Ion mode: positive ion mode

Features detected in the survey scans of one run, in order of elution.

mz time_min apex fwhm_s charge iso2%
338.340 14.86 1.5e1 3 - -
532.464 14.87 3.3e1 5 - -
519.463 14.87 1.5e1 4 - -
592.577 14.87 4.1e1 8 - -
608.602 14.87 3.6e1 8 - -
553.535 14.87 2.1e1 4 - -
580.182 14.87 1.6e1 5 - -
522.500 14.88 4.7e1 5 - -
574.523 14.88 3.8e1 5 - -
618.571 14.88 3.7e1 5 - -
532.476 14.88 3.7e1 5 - -
283.282 14.88 2.6e1 7 - -
470.463 14.88 2.5e1 4 - -
456.446 14.88 1.8e1 7 - -
256.909 14.88 1.7e1 7 - -
554.549 14.89 3.5e1 6 - -
516.448 14.89 2.0e1 7 - -
457.333 14.89 1.5e1 3 - -
634.610 14.90 3.4e1 5 - -
540.536 14.90 2.9e1 6 - -
595.577 14.90 1.9e1 3 - -
580.557 14.91 3.8e1 5 - -
112.513 14.91 3.4e1 5 - -
604.571 14.91 3.2e1 3 - -
466.430 14.91 2.8e1 5 - -
165.990 14.91 2.7e1 5 - -
490.431 14.91 1.5e1 4 - -
466.251 14.92 2.8e1 3 - -
579.558 14.92 2.5e1 6 - -
533.476 14.92 2.0e1 11 - -
590.547 14.92 3.8e1 8 - -
608.588 14.92 3.4e1 3 - -
530.468 14.92 2.6e1 5 - -
480.441 14.93 4.0e1 13 - -
620.608 14.93 3.6e1 5 - -
484.473 14.93 2.8e1 5 - -
621.603 14.93 2.3e1 5 - -
508.479 14.94 4.8e1 8 - -
567.559 14.94 2.0e1 5 - -
605.574 14.94 1.8e1 5 - -
244.884 14.94 1.4e1 3 - -
284.907 14.95 3.1e1 7 - -
607.592 14.95 2.0e1 4 - -
117.957 14.95 1.4e1 4 - -
508.263 14.96 5.5e1 6 - -
550.514 14.96 4.9e1 3 - -
540.531 14.96 3.6e1 5 - -
526.512 14.96 3.5e1 5 - -
143.066 14.96 2.0e1 7 - -
617.561 14.96 1.7e1 8 - -
440.420 14.96 1.6e1 4 - -
453.770 14.96 1.5e1 4 - -
243.880 14.97 6.0e1 12 - -
536.507 14.97 5.8e1 5 - -
506.245 14.97 3.3e1 6 - -
485.279 14.97 2.9e1 5 - -
575.518 14.97 2.1e1 4 - -
702.666 14.97 1.8e1 4 - -
496.481 14.98 5.0e1 4 - -
157.082 14.98 4.5e1 9 - -
186.976 14.98 3.8e1 7 - -
481.450 14.98 2.0e1 4 - -
241.883 14.98 1.9e1 8 - -
522.491 14.98 5.1e1 2 - -
594.586 14.98 4.2e1 10 - -
596.587 14.98 3.5e1 6 - -
616.558 14.98 3.0e1 5 - -
581.566 14.98 2.7e1 5 - -
507.468 14.98 2.6e1 7 - -
492.438 14.99 3.8e1 6 - -
467.273 14.99 3.1e1 5 - -
565.546 14.99 2.7e1 5 - -
113.959 14.99 1.6e1 11 - -
500.501 14.99 1.4e1 6 - -
508.467 15.00 4.7e1 3 - -
494.460 15.00 4.3e1 17 - -
498.496 15.00 3.7e1 13 - -
674.650 15.00 2.7e1 9 - -
628.555 15.00 2.5e1 4 - -
554.554 15.01 4.4e1 4 - -
337.163 15.01 4.2e1 6 - -
572.500 15.01 2.8e1 3 - -
623.615 15.01 2.3e1 4 - -
549.513 15.01 2.1e1 5 - -
670.606 15.01 2.0e1 8 - -
646.612 15.02 4.1e1 6 - -
544.471 15.02 2.7e1 6 - -
625.611 15.02 2.2e1 3 - -
525.514 15.02 2.2e1 4 - -
537.499 15.02 2.1e1 7 - -
504.445 15.02 2.0e1 6 - -
454.429 15.02 1.8e1 7 - -
527.522 15.02 1.6e1 2 - -
634.620 15.03 4.4e1 4 - -
579.550 15.03 2.6e1 5 - -
664.649 15.03 2.6e1 4 - -
553.541 15.03 2.4e1 5 - -
336.312 15.03 1.4e1 4 - -
144.980 15.03 5.0e1 9 - -
512.505 15.03 4.7e1 8 - -
